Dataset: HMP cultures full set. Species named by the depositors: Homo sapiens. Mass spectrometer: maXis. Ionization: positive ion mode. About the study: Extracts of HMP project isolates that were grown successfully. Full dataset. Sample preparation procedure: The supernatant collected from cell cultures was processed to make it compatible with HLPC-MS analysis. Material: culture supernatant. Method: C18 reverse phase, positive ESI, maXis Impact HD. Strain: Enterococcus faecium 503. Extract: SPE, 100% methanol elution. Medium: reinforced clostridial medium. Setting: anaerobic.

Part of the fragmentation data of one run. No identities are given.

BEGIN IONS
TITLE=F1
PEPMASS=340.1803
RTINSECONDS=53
323.1428 37
288.1064 36
287.1257 15
266.1237 36
260.1374 20
260.1130 13
249.0942 26
248.1172 14
244.1302 55
227.1010 29
226.0914 12
188.0697 12
169.0614 12
155.0919 49
147.0769 19
130.0514 19
129.1018 17
120.0819 12
110.0712 100
86.0948 18
86.0609 14
84.0429 18
END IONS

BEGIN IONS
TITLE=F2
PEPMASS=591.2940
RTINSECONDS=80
591.2925 100
589.2988 11
583.2852 11
517.7717 29
503.6870 12
496.1053 10
487.1470 10
474.2516 15
460.2133 12
378.1978 10
369.1860 11
332.1445 22
249.0409 12
244.1151 17
223.1560 28
178.1335 20
171.0776 15
157.0976 13
139.0880 10
129.1053 13
113.0717 11
110.0695 25
END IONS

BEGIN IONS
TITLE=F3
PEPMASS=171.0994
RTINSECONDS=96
171.0967 100
167.0638 5
148.9763 7
142.0877 10
139.9995 8
125.1104 10
125.0106 14
116.9852 12
85.0589 7
84.9612 32
END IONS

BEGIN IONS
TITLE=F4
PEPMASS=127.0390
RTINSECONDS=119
127.0406 100
109.0227 12
108.0417 7
84.9585 5
END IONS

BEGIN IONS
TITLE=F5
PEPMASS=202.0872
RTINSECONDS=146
202.0880 100
185.1170 5
184.1133 18
175.0945 5
174.0946 42
174.0677 4
172.1149 4
167.9598 3
160.0669 10
159.0683 47
158.1163 10
158.0975 5
158.0599 26
156.1060 6
133.0530 22
132.0951 3
131.0682 12
130.0651 60
129.0591 8
120.0820 6
119.0362 6
84.0826 4
END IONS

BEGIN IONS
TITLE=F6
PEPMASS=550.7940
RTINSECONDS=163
399.2036 4
366.2227 4
365.2197 18
360.1928 3
337.2242 12
263.1400 8
252.1358 4
245.1299 8
240.1703 3
235.1454 18
231.1175 11
230.1147 100
217.1344 14
213.0878 8
183.1503 8
155.0820 17
136.0761 27
133.0615 4
127.0866 6
120.0812 4
116.0715 3
86.0968 3
END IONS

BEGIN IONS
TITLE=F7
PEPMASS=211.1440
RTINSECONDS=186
211.1459 100
194.1216 5
193.1153 3
188.0691 4
188.0321 3
183.1502 6
183.1188 3
182.1178 7
177.0923 3
176.0439 3
170.9603 4
165.1130 4
164.1083 11
155.0799 3
154.0733 12
152.9431 5
147.0512 3
136.1156 4
135.1129 5
109.1023 4
86.0942 15
81.0677 6
END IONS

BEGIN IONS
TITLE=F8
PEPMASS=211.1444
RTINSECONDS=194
211.1470 100
195.1127 3
195.0079 4
184.1431 3
183.1470 8
168.1339 3
166.1197 4
155.0660 4
154.0700 11
138.1270 6
125.9821 5
124.0455 4
116.9378 6
114.0991 6
98.0581 20
END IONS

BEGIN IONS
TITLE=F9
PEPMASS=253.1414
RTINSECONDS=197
251.1755 8
237.0972 10
225.0426 10
218.0658 5
211.2437 5
211.1923 5
211.1365 12
210.1542 5
208.0998 6
207.1157 100
194.9865 10
193.0831 8
147.1179 8
139.1086 10
136.0417 10
124.0741 12
122.0227 6
107.0122 12
98.0628 15
95.0210 5
94.0662 10
86.0958 51
END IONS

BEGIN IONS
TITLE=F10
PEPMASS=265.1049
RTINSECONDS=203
265.1048 100
263.1815 7
253.1397 9
250.0730 6
247.1849 4
233.0584 7
223.2179 5
223.1201 11
218.0826 4
210.1175 5
197.1252 7
169.1507 5
149.0142 8
147.0134 9
142.0671 10
136.0623 5
133.0609 8
131.0047 7
107.0660 6
98.9760 7
END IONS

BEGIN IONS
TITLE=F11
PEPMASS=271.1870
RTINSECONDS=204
271.1900 17
261.1286 17
258.1025 14
256.2703 45
255.1569 100
230.2559 16
213.1355 13
212.1194 11
195.1401 61
167.0605 11
163.9910 14
159.0878 11
149.1330 17
149.1079 20
140.0790 13
139.0706 16
127.0385 15
124.0792 17
114.0861 17
106.0906 34
93.0714 11
88.0730 14
END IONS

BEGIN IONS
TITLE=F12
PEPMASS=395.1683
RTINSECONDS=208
395.1682 100
393.2931 7
393.2717 7
393.2181 13
379.2302 6
375.1490 5
363.2030 6
304.6759 10
288.9574 5
285.1084 6
211.1319 5
184.1250 8
183.0159 8
179.0880 6
177.9691 5
169.0003 7
155.0710 7
136.9925 6
110.9977 5
99.0532 5
98.9733 5
80.9435 5
END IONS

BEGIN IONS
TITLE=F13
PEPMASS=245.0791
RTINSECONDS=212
245.0778 100
243.2550 4
227.0475 5
224.1218 5
219.0200 5
214.0890 5
209.9935 5
205.0866 7
201.0062 4
199.1474 8
198.1277 4
191.1101 10
172.1705 5
172.1141 6
143.0938 4
121.0941 4
120.0822 5
120.0662 6
118.0881 6
115.0780 7
98.0628 4
84.0819 4
END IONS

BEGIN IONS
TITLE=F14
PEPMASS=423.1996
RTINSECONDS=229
423.1974 100
398.9919 6
385.0713 6
355.1213 6
341.1177 8
337.1544 6
325.1419 11
314.2090 6
313.0618 11
309.1455 9
294.1465 8
275.1477 10
240.1733 8
234.9716 6
232.1201 9
212.9698 6
210.9280 7
205.1210 7
201.0042 7
193.9051 10
187.9550 9
174.0816 9
END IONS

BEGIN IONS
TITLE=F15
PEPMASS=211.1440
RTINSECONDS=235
211.1413 100
184.1551 6
183.1496 6
163.0273 9
154.9713 6
154.0756 14
153.0719 10
138.1259 7
133.0613 5
127.0068 7
114.0901 6
113.0733 12
110.0621 8
98.0563 9
86.0958 8
84.9603 5
END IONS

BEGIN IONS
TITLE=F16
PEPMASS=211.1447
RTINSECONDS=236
211.1469 100
196.2030 6
194.1310 5
194.1069 5
186.9555 5
184.9625 5
169.9902 7
154.0720 7
152.0603 7
127.0777 12
125.0765 6
110.0595 7
98.0569 7
86.0959 24
END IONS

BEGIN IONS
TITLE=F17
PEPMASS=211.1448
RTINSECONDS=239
211.1454 100
198.1041 6
185.1654 12
184.1464 7
183.1465 5
176.0801 8
171.0023 7
167.1491 9
154.0592 4
151.0313 5
141.0551 8
137.9916 9
114.0951 9
98.0626 11
87.0978 4
86.0861 10
84.9638 6
84.0788 5
END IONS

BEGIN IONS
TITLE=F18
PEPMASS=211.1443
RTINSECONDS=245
211.1473 100
202.9857 8
185.1683 6
183.1500 24
176.0496 10
157.9717 5
154.0713 22
152.1167 6
151.0739 8
125.9937 8
125.0837 9
114.0883 7
98.0622 14
90.9042 5
END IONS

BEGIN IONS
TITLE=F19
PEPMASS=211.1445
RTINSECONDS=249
211.1456 100
206.0364 7
198.0959 6
197.9309 5
193.0691 3
189.0001 5
183.1483 5
182.0309 9
167.1363 8
154.0802 7
152.0696 5
137.1037 7
132.9913 8
131.9288 5
128.9717 5
118.0596 6
114.0881 5
112.1122 3
98.0598 10
86.0963 10
85.0982 4
84.9587 6
END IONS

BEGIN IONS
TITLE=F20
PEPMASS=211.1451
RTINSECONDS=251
211.1458 100
195.1358 5
185.1668 8
183.1490 5
177.9521 8
168.0669 5
154.0705 8
140.1451 6
139.0260 3
138.1213 4
137.0592 5
131.9728 5
131.9246 5
129.9406 4
129.9101 4
125.9875 10
98.0589 13
END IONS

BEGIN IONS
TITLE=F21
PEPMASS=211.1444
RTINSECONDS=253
211.1405 100
208.0320 7
185.0166 11
183.1343 8
174.1964 15
154.0735 7
153.0701 16
138.1232 18
133.0122 7
129.9788 9
127.0861 8
115.9996 8
114.0903 7
110.0597 7
87.0991 6
86.0975 7
84.9623 17
END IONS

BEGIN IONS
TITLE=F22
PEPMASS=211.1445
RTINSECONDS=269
211.1461 100
206.0914 3
196.9796 5
185.1668 5
183.1463 12
166.1157 4
154.0699 4
152.9809 7
151.0315 5
149.9932 5
138.1263 5
127.1305 3
114.0916 4
110.0925 5
98.0581 6
88.9565 4
86.0971 10
83.0484 5
END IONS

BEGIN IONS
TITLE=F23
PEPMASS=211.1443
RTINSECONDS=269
211.1456 100
202.0764 6
196.1362 6
195.1728 6
192.1065 4
183.1467 16
182.8745 4
182.0755 4
181.0814 6
180.0117 9
169.1374 7
167.1650 7
155.1581 7
155.0010 3
154.0757 4
98.0600 13
86.0962 11
84.9599 6
END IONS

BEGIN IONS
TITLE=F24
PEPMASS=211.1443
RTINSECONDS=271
211.1468 100
196.9036 5
190.0840 9
183.1685 6
177.1607 5
166.9553 7
155.1557 7
154.0770 11
149.9408 7
138.1247 8
126.0796 7
114.0903 4
98.0610 15
86.0950 7
84.9588 13
END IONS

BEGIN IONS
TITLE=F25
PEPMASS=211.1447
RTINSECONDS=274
211.1455 100
184.9781 3
183.1457 4
182.2308 3
180.0782 4
177.9685 2
168.1373 4
167.0840 2
154.0704 5
125.9863 3
117.0574 5
114.0965 6
86.0983 26
84.9615 3
END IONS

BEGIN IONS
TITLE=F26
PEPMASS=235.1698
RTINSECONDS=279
235.1717 100
229.9984 9
219.1386 6
189.0745 8
183.1386 6
175.1125 7
174.9240 5
161.0238 12
154.9968 6
99.9851 12
END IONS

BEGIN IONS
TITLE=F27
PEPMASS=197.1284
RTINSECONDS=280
197.1297 100
194.0745 7
179.1190 7
174.8779 3
169.1326 14
156.9791 10
135.0064 6
134.9285 5
115.9634 8
113.9433 8
109.0791 5
74.9298 26
END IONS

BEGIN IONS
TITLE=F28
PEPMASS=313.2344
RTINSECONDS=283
313.2330 100
311.1742 9
307.0644 5
299.0530 7
279.1479 11
252.9145 5
246.1281 7
244.3083 8
224.1608 9
220.9492 11
202.8709 7
196.0220 7
178.0777 7
167.1276 10
160.0518 8
136.9842 9
111.0429 8
83.0862 10
END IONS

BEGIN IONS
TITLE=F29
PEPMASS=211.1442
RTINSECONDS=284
211.1458 100
204.9310 3
185.1659 7
183.1547 5
178.1122 6
154.0746 5
153.0256 5
140.1441 6
138.1307 13
123.1190 8
115.9563 7
114.0910 5
111.9950 8
98.0551 10
96.0302 7
86.1002 24
85.0544 8
END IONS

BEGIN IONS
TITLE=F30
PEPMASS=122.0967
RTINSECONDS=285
122.0976 18
105.0708 100
END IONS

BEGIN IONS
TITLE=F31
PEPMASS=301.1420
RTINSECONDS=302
301.1453 100
299.1204 7
289.1127 7
285.0670 9
278.0629 7
277.0497 6
276.9866 13
275.0919 10
258.9308 10
251.1385 6
243.1223 7
239.2350 10
231.0518 9
212.9235 8
211.9659 8
203.0146 8
192.0398 10
190.9842 9
174.9027 8
159.0247 7
156.9375 12
137.0103 6
END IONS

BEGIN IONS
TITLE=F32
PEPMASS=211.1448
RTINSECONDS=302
211.1471 100
203.0191 7
185.1636 4
184.1535 5
183.1452 9
183.0683 7
180.0871 10
168.1196 7
155.0826 5
138.1319 16
114.0919 7
113.0750 8
87.0925 7
86.0974 14
84.9492 7
END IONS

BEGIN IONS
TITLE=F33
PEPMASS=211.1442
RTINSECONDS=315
211.1458 100
168.1030 8
156.9784 6
156.1531 6
150.0603 7
143.9966 8
136.0770 13
135.1150 7
127.0823 8
126.1271 7
124.9883 4
86.0959 14
74.9316 5
END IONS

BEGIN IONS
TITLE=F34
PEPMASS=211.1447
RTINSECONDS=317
211.1467 100
183.1488 10
180.0768 7
171.9909 6
152.9416 7
138.1306 5
129.0972 6
129.0577 6
114.0857 5
114.0379 5
98.0672 6
86.0976 5
END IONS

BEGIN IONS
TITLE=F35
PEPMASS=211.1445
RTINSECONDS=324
211.1458 100
172.0376 7
152.9995 5
125.9734 5
122.0563 7
114.0859 10
112.9953 9
87.0983 5
84.9623 7
END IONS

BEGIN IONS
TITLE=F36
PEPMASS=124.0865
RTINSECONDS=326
124.0868 100
124.0372 31
123.9610 8
123.0946 6
123.0731 11
END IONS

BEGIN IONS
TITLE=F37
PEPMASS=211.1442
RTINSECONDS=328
211.1459 100
188.1219 11
183.1462 11
169.0664 12
168.9848 13
155.0665 10
154.0674 11
151.0405 8
139.1301 7
138.1262 12
124.0364 10
96.0428 7
88.9483 5
86.0937 13
END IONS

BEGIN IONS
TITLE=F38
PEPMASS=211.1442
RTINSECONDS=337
211.1458 100
196.0868 6
194.1524 3
183.1703 6
183.0532 4
171.0697 3
168.9721 3
156.1098 5
155.0829 3
154.0744 9
152.0903 3
151.1424 5
136.0079 4
129.9195 5
125.9850 5
98.0620 4
97.0634 3
86.0979 13
80.9494 2
END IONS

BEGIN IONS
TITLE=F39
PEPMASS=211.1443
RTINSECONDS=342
211.1461 100
184.1489 10
174.9877 5
155.1545 10
154.0646 12
138.1156 7
132.9631 6
131.0003 11
127.0215 11
126.9913 13
98.9756 12
98.0574 6
91.0574 8
86.0977 12
81.0758 11
END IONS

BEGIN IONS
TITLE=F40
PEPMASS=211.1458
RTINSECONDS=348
211.1464 100
183.1416 5
155.1526 7
138.1334 7
128.0532 10
120.9136 7
120.0596 8
114.0631 9
113.0911 8
112.0310 7
87.1018 9
86.1065 7
END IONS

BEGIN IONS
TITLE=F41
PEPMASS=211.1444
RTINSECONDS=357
211.1456 100
193.1191 8
159.1194 5
155.1502 4
148.1125 5
128.9840 9
120.0224 12
114.0920 8
86.0967 6
83.0869 7
END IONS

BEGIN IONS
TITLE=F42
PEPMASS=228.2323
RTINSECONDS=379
228.2335 100
206.9564 6
204.9708 10
199.1006 11
191.1352 5
181.1012 12
174.9514 5
145.0341 9
130.9963 6
127.9680 11
115.0591 7
112.1159 10
84.0808 4
83.0809 17
END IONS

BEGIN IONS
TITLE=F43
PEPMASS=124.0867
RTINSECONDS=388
124.0849 100
106.0774 19
84.9606 5
END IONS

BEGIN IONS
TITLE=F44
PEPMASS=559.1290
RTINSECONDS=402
559.1288 100
447.1221 9
373.0904 5
371.1001 6
363.0233 6
357.0608 5
337.2195 4
301.2064 6
268.9968 4
268.0050 5
265.0223 5
227.0392 7
223.0607 8
221.0819 4
219.1104 10
216.0065 4
193.0022 5
170.1080 5
164.9835 4
149.0335 4
80.9463 5
75.0398 4
END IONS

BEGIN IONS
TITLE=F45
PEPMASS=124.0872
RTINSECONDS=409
124.0872 100
84.0662 5
END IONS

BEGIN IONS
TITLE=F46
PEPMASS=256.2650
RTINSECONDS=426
256.2655 100
233.9022 5
230.8817 8
220.8800 7
210.8815 6
195.1381 12
145.1261 10
130.0649 6
112.1210 9
103.0676 5
97.0666 8
84.0801 7
END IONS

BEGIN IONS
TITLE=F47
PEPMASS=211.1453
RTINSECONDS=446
211.1454 100
194.1164 6
193.0944 5
185.0278 7
183.1408 9
183.0894 5
153.1063 3
150.1007 4
101.0574 6
86.0953 16
END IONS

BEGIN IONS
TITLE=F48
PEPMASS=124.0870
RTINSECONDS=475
124.0881 100
115.9635 3
83.0610 5
END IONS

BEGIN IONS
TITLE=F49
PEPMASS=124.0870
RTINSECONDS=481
124.1106 4
124.0866 100
124.0337 3
123.0949 10
END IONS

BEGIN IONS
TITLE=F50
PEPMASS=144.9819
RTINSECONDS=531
144.9812 53
133.9560 13
132.9661 9
131.9607 27
127.9656 4
123.9735 8
123.9564 18
122.9676 8
121.9660 100
121.9438 6
117.9812 9
115.9512 7
114.9562 7
98.0584 9
84.0561 8
END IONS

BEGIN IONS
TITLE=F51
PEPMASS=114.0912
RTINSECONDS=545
114.0912 100
114.0702 21
113.0787 8
113.0360 9
END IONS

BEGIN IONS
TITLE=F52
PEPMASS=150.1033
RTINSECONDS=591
150.1042 100
134.0563 9
133.0809 10
124.0848 9
83.0623 14
80.9473 9
END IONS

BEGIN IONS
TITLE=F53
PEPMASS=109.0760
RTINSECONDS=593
109.0768 100
108.0783 7
END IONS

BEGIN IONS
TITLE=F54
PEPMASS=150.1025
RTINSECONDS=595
150.1039 100
134.0755 5
109.0799 6
108.0815 6
108.0555 12
80.9461 4
END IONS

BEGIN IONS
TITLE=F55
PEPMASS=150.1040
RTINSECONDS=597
150.1018 100
136.0933 5
134.0684 5
133.0791 4
132.0572 4
125.0700 8
123.0923 5
121.0905 7
110.0833 6
110.0585 3
106.0659 6
94.0649 7
82.0688 4
80.9191 3
END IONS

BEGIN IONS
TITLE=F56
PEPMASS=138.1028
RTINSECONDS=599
138.1039 100
122.0933 5
121.0721 7
110.0224 3
98.0732 4
97.0749 12
96.0631 7
81.0606 7
END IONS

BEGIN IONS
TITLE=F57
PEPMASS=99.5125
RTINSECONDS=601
98.0030 14
97.0098 59
96.0096 15
93.0032 8
90.9477 5
89.0027 16
88.0049 100
87.0038 7
83.9976 44
78.9977 14
END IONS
